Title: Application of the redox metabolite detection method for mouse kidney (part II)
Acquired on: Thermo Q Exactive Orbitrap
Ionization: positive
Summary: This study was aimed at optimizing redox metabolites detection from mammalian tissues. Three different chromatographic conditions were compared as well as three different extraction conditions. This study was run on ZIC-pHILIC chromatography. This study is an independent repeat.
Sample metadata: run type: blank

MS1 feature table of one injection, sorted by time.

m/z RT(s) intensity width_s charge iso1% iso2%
182.165 169 1.6e5 22 - - -
319.186 171 5.3e5 19 - - -
171.105 171 5.0e5 19 - - -
320.170 171 4.4e5 25 - - -
298.346 171 3.8e5 37 - - -
193.143 171 3.8e5 40 - - -
268.154 171 3.6e5 18 - - -
250.988 171 3.6e5 16 - - -
240.123 171 3.0e5 29 - - -
171.119 171 2.9e5 21 - - -
447.347 171 2.9e5 34 - - -
406.176 171 2.8e5 9 - - -
194.075 171 2.5e5 10 - - -
437.345 171 2.4e5 10 - - -
301.175 171 2.3e5 10 - - -
332.185 171 2.2e5 10 - - -
250.155 171 2.1e5 15 - - -
195.065 171 2.1e5 19 - - -
226.191 171 2.1e5 15 - - -
242.117 171 1.8e5 13 - - -
186.149 171 1.8e5 15 - - -
296.046 172 5.7e5 15 - - -
251.185 172 3.2e5 38 - - -
284.149 172 2.9e5 31 - - -
214.143 172 1.9e5 18 - - -
214.107 172 1.8e5 15 - - -
254.149 174 4.4e5 35 - - -
374.063 174 3.3e5 35 - - -
187.108 174 3.3e5 37 - - -
183.078 175 5.3e5 40 - - -
610.184 175 2.9e5 32 - - -
236.139 175 2.7e5 22 - - -
386.181 175 2.7e5 13 - - -
409.183 175 2.6e5 34 - - -
173.120 175 2.3e5 6 - - -
200.128 175 2.0e5 13 - - -
231.134 175 1.9e5 12 - - -
158.118 175 1.4e5 6 - - -
270.315 176 4.4e5 29 - - -
638.242 176 4.1e5 26 - - -
117.091 176 3.0e5 60 - - -
171.102 176 2.5e5 19 - - -
349.212 176 1.8e5 9 - - -
532.384 176 1.8e5 9 - - -
415.043 176 1.7e5 16 - - -
188.129 176 1.4e5 9 - - -
157.134 178 5.1e5 26 - - -
657.255 178 5.1e5 32 - - -
517.270 178 5.0e5 15 - - -
340.394 178 4.4e5 37 - - -
260.149 178 3.8e5 31 - - -
285.290 178 3.5e5 19 - - -
416.373 178 3.4e5 34 - - -
461.139 178 2.6e5 34 - - -
388.197 178 2.4e5 34 - - -
392.287 178 2.4e5 29 - - -
448.290 178 2.1e5 31 - - -
174.112 178 1.9e5 32 - - -
205.086 178 1.9e5 40 - - -
186.222 178 1.7e5 15 - - -
153.091 178 1.7e5 13 - - -
876.800 178 1.6e5 13 - - -
214.253 179 4.6e5 38 - - -
333.334 179 4.4e5 35 - - -
219.195 179 4.0e5 40 - - -
172.133 179 2.9e5 21 - - -
387.195 179 2.8e5 25 - - -
177.055 179 2.3e5 6 - - -
136.105 179 2.0e5 28 - - -
400.244 179 1.6e5 10 - - -
350.326 179 1.5e5 9 - - -
181.097 179 1.4e5 34 - - -
170.129 181 5.9e5 40 - - -
252.123 181 4.5e5 35 - - -
117.102 181 4.2e5 29 - - -
478.302 181 4.2e5 19 - - -
313.143 181 4.0e5 40 - - -
224.139 181 3.6e5 23 - - -
195.113 181 3.2e5 32 - - -
405.223 181 2.8e5 37 - - -
238.118 181 2.7e5 21 - - -
88.112 181 2.3e5 23 - - -
305.251 181 2.2e5 16 - - -
190.086 181 2.2e5 22 - - -
312.191 181 2.1e5 25 - - -
449.367 181 1.4e5 10 - - -
385.197 182 5.9e5 16 - - -
201.112 182 5.3e5 10 - - -
328.154 182 5.1e5 7 - - -
270.133 182 5.0e5 34 - - -
304.175 182 4.4e5 28 - - -
432.249 182 4.4e5 7 - - -
328.011 182 4.3e5 38 - - -
212.127 182 4.2e5 38 - - -
355.186 182 4.1e5 7 - - -
394.222 182 3.5e5 18 - - -
155.107 182 3.4e5 31 - - -
322.176 182 3.4e5 19 - - -
281.149 182 3.0e5 32 - - -
537.166 182 2.9e5 40 - - -
164.107 182 2.9e5 10 - - -
258.134 182 2.5e5 34 - - -
365.228 182 2.3e5 18 - - -
328.186 182 2.3e5 34 - - -
144.102 182 2.3e5 32 - - -
508.255 182 2.1e5 10 - - -
301.176 182 2.1e5 19 - - -
178.123 182 2.1e5 12 - - -
201.123 182 2.0e5 21 - - -
218.102 182 2.0e5 12 - - -
310.176 182 1.7e5 6 - - -
100.112 184 5.3e5 40 - - -
171.106 184 5.1e5 25 - - -
395.254 184 4.6e5 19 - - -
324.192 184 4.2e5 25 - - -
227.139 184 3.5e5 38 - - -
309.181 184 3.5e5 32 - - -
505.221 184 3.4e5 25 - - -
428.239 184 3.3e5 28 - - -
127.075 184 3.2e5 35 - - -
207.159 184 3.2e5 38 - - -
232.154 184 3.2e5 24 - - -
450.227 184 3.2e5 9 - - -
192.138 184 3.1e5 26 - - -
291.191 184 2.8e5 31 - - -
170.081 184 2.7e5 37 - - -
684.202 184 2.7e5 28 - - -
185.092 184 2.6e5 37 - - -
187.096 184 2.5e5 10 - - -
403.233 184 2.5e5 38 - - -
280.162 184 2.4e5 29 - - -
295.165 184 2.3e5 15 - - -
430.201 184 2.2e5 21 - - -
215.139 184 2.0e5 29 - - -
191.104 184 1.9e5 18 - - -
181.086 184 1.9e5 18 - - -
280.175 185 5.2e5 34 - - -
370.234 185 5.0e5 35 - - -
169.086 185 4.5e5 31 - - -
208.191 185 3.6e5 37 - - -
243.134 185 3.6e5 37 - - -
186.113 185 3.4e5 37 - - -
196.089 185 3.3e5 32 - - -
478.228 185 3.1e5 18 - - -
361.366 185 3.1e5 32 - - -
112.076 185 2.7e5 51 - - -
287.221 185 2.7e5 40 - - -
352.175 185 2.4e5 25 - - -
398.229 185 2.3e5 22 - - -
348.181 185 2.2e5 26 - - -
506.205 185 2.2e5 15 - - -
211.181 185 2.1e5 26 - - -
345.202 185 2.1e5 18 - - -
902.814 185 2.1e5 22 - - -
196.097 185 1.9e5 29 - - -
224.092 185 1.8e5 16 - - -
393.221 185 1.8e5 10 - - -
202.107 187 5.6e5 44 - - -
331.186 187 5.2e5 19 - - -
213.123 187 4.6e5 28 - - -
212.014 187 4.4e5 19 - - -
276.144 187 4.1e5 28 - - -
128.071 187 4.1e5 38 - - -
374.181 187 3.6e5 10 - - -
371.316 187 2.6e5 31 - - -
444.217 187 1.8e5 15 - - -
242.138 188 4.4e5 26 - - -
435.216 188 3.8e5 25 - - -
178.986 188 3.8e5 10 - - -
404.192 188 3.6e5 34 - - -
311.196 188 3.4e5 31 - - -
325.144 188 2.9e5 40 - - -
199.108 188 2.7e5 40 - - -
138.055 188 2.4e5 27 - - -
152.071 188 2.3e5 26 - - -
72.081 188 2.0e5 16 - - -
421.322 188 2.0e5 10 - - -
171.053 188 2.0e5 18 - - -
551.210 188 1.9e5 12 - - -
105.068 188 1.9e5 9 - - -
412.218 188 1.4e5 10 - - -
236.222 190 4.5e5 38 - - -
422.184 190 4.0e5 19 - - -
184.097 190 3.0e5 37 - - -
252.144 190 2.3e5 37 - - -
174.128 190 2.2e5 34 - - -
312.144 190 2.2e5 32 - - -
466.210 190 1.9e5 22 - - -
292.175 190 1.7e5 15 - - -
194.097 190 1.6e5 13 - - -
110.060 190 1.4e5 15 - - -
198.124 191 4.6e5 37 - - -
211.108 191 3.4e5 40 - - -
197.084 191 3.0e5 15 - - -
439.211 191 2.7e5 16 - - -
407.184 191 2.5e5 28 - - -
104.074 191 2.5e5 7 - - -
435.301 191 2.1e5 9 - - -
380.207 191 2.1e5 15 - - -
324.181 191 2.0e5 21 - - -
178.131 191 1.9e5 13 - - -
332.279 191 1.8e5 10 - - -
199.116 191 1.7e5 9 - - -
410.217 191 1.6e5 16 - - -
268.190 191 1.2e5 15 - - -
160.097 193 5.8e5 37 - - -
353.121 193 5.2e5 37 - - -
391.190 193 4.8e5 38 - - -
157.097 193 4.1e5 41 - - -
130.123 193 3.4e5 24 - - -
380.174 193 3.2e5 29 - - -
421.200 193 2.7e5 34 - - -
234.134 193 2.2e5 38 - - -
131.162 193 1.9e5 28 - - -
241.118 193 1.8e5 12 - - -
184.108 193 1.8e5 21 - - -
177.148 193 1.8e5 19 - - -
226.097 193 1.7e5 15 - - -
170.118 193 1.4e5 10 - - -
273.181 194 3.8e5 21 - - -
166.086 194 3.7e5 24 - - -
314.160 194 2.6e5 32 - - -
98.071 194 2.6e5 12 - - -
120.066 194 2.4e5 18 - - -
192.168 194 2.2e5 147 - - -
231.134 194 1.7e5 12 - - -
269.149 194 1.6e5 9 - - -
171.121 196 5.6e5 16 - - -
212.012 196 5.5e5 31 - - -
421.218 196 3.3e5 27 - - -
213.160 196 2.8e5 40 - - -
104.067 196 2.5e5 46 - - -
298.151 196 2.4e5 28 - - -
153.091 196 2.3e5 44 - - -
169.122 196 2.1e5 16 - - -
305.251 196 1.7e5 10 - - -
329.170 196 1.7e5 6 - - -
71.073 196 1.5e5 15 - - -
259.165 196 1.5e5 9 - - -
194.075 197 4.7e5 16 - - -
195.084 197 3.9e5 34 - - -
399.251 197 2.9e5 32 - - -
312.128 197 2.6e5 19 - - -
100.076 197 2.4e5 40 - - -
358.186 197 1.9e5 15 - - -
126.066 198 4.5e5 31 - - -
183.113 198 2.7e5 40 - - -
128.107 198 2.7e5 40 - - -
139.112 198 2.6e5 41 - - -
304.300 198 2.1e5 13 - - -
162.099 198 1.9e5 60 - - -
252.997 198 1.8e5 46 - - -
149.117 198 1.2e5 6 - - -
178.108 200 5.0e5 7 - - -
166.108 200 4.8e5 7 - - -
142.061 200 3.5e5 6 - - -
129.066 200 3.4e5 59 - - -
158.093 200 3.2e5 6 - - -
413.682 200 1.9e5 13 - - -
135.080 200 1.7e5 12 - - -
128.082 204 4.9e5 12 - - -
89.071 204 3.8e5 6 - - -
129.102 204 2.5e5 6 - - -
154.061 204 1.7e5 9 - - -
173.128 206 1.5e5 12 - - -
139.087 206 1.4e5 7 - - -
170.093 206 1.4e5 10 - - -
312.228 207 5.2e5 10 - - -
171.105 207 5.1e5 13 - - -
170.129 207 4.9e5 43 - - -
280.154 207 4.6e5 35 - - -
126.053 207 4.3e5 6 - - -
248.160 207 3.6e5 12 - - -
171.102 207 3.3e5 6 - - -
126.091 207 3.3e5 83 - - -
157.134 207 3.0e5 40 - - -
212.075 207 3.0e5 6 - - -
219.047 207 2.8e5 12 - - -
187.108 207 2.3e5 22 - - -
342.170 207 2.2e5 10 - - -
338.181 207 2.1e5 12 - - -
478.228 207 1.8e5 15 - - -
229.086 207 1.5e5 6 - - -
124.097 207 1.4e5 9 - - -
153.102 207 1.3e5 15 - - -
127.112 207 1.3e5 21 - - -
143.070 207 1.2e5 10 - - -
448.364 209 5.4e5 21 - - -
363.212 209 5.1e5 31 - - -
232.118 209 5.0e5 16 - - -
280.175 209 4.3e5 12 - - -
267.173 209 4.3e5 6 - - -
139.123 209 3.7e5 27 - - -
350.196 209 3.6e5 12 - - -
545.461 209 3.4e5 15 - - -
416.373 209 3.4e5 21 - - -
270.181 209 2.1e5 10 - - -
312.144 209 1.8e5 9 - - -
286.212 209 1.7e5 16 - - -
435.301 209 1.7e5 21 - - -
463.147 209 1.3e5 9 - - -
155.118 209 1.3e5 18 - - -
372.066 210 4.0e5 16 - - -
261.181 210 3.1e5 12 - - -
270.133 210 2.5e5 24 - - -
273.181 210 2.2e5 21 - - -
71.073 210 1.9e5 29 - - -
358.233 210 1.8e5 15 - - -
380.207 210 1.7e5 9 - - -
177.055 210 1.5e5 57 - - -
197.140 210 1.5e5 22 - - -
238.155 212 4.9e5 83 - - -
210.197 212 2.8e5 21 - - -
235.154 212 1.3e5 13 - - -
245.121 212 1.2e5 9 - - -
415.210 212 1.1e5 10 - - -
407.269 213 5.6e5 22 - - -
147.055 213 5.0e5 18 - - -
464.373 213 4.4e5 19 1 37 -
102.128 213 4.3e5 32 - - -
340.394 213 3.6e5 34 - - -
572.488 213 2.8e5 28 1 53 -
371.316 213 2.8e5 22 - - -
259.148 213 2.7e5 37 - - -
868.342 213 2.7e5 18 - - -
237.196 213 2.6e5 25 - - -
123.055 213 2.5e5 13 - - -
288.144 213 2.4e5 29 - - -
212.115 213 2.2e5 9 - - -
538.163 213 2.0e5 38 - - -
262.144 213 1.8e5 16 - - -
277.200 213 1.8e5 34 - - -
532.384 213 1.8e5 21 - - -
322.295 213 1.6e5 28 - - -
283.165 213 1.1e5 12 - - -
392.218 215 3.5e5 12 - - -
228.269 215 2.7e5 28 - - -
902.815 215 2.2e5 16 1 67 -
239.128 215 2.0e5 19 - - -
339.264 215 1.9e5 10 - - -
876.800 215 1.9e5 12 - - -
225.123 216 5.5e5 35 - - -
399.251 216 3.6e5 38 - - -
270.315 216 2.9e5 19 - - -
242.138 216 2.2e5 25 - - -
388.197 216 2.1e5 32 - - -
304.300 216 2.1e5 35 - - -
576.410 216 2.0e5 25 - - -
388.342 216 1.7e5 12 - - -
271.165 216 1.3e5 9 - - -
417.377 216 1.3e5 13 - - -
526.431 216 1.1e5 13 - - -
241.154 218 3.7e5 25 - - -
250.086 218 1.2e5 10 - - -
492.405 219 2.1e5 19 - - -
98.984 219 1.8e5 60 - - -
141.066 219 1.7e5 43 - - -
449.367 219 1.7e5 13 - - -
200.164 219 1.5e5 18 - - -
224.139 219 1.4e5 13 - - -
374.063 221 3.7e5 29 - - -
361.366 221 2.2e5 37 - - -
394.353 221 1.6e5 7 - - -
256.175 221 1.1e5 7 - - -
638.242 222 5.6e5 22 - - -
415.042 222 2.9e5 34 - - -
233.915 222 2.7e5 12 - - -
306.181 222 2.6e5 18 - - -
358.980 222 2.3e5 28 - - -
448.290 222 2.0e5 18 - - -
437.345 222 1.9e5 16 - - -
204.088 222 1.9e5 9 - - -
116.053 222 1.9e5 18 - - -
177.148 222 1.8e5 74 - - -
181.097 222 1.7e5 25 - - -
357.283 222 1.6e5 29 - - -
173.165 222 1.5e5 19 - - -
552.211 222 1.4e5 13 - - -
319.186 222 1.3e5 18 - - -
230.139 222 1.3e5 13 - - -
215.139 222 1.3e5 13 - - -
482.405 222 1.3e5 18 - - -
194.157 222 1.3e5 27 - - -
212.178 224 5.7e5 41 - - -
180.102 224 3.9e5 41 - - -
406.175 224 3.7e5 22 - - -
252.123 224 3.7e5 37 - - -
184.097 224 2.9e5 35 - - -
256.165 224 2.8e5 41 - - -
212.139 224 2.6e5 83 - - -
438.379 224 1.9e5 32 - - -
737.334 224 1.9e5 32 - - -
299.305 224 1.7e5 25 - - -
200.128 224 1.6e5 24 - - -
332.170 224 1.6e5 29 - - -
295.165 224 1.4e5 12 - - -
256.300 224 1.3e5 7 - - -
198.124 225 5.8e5 35 - - -
194.075 225 4.5e5 12 - - -
370.233 225 4.4e5 40 - - -
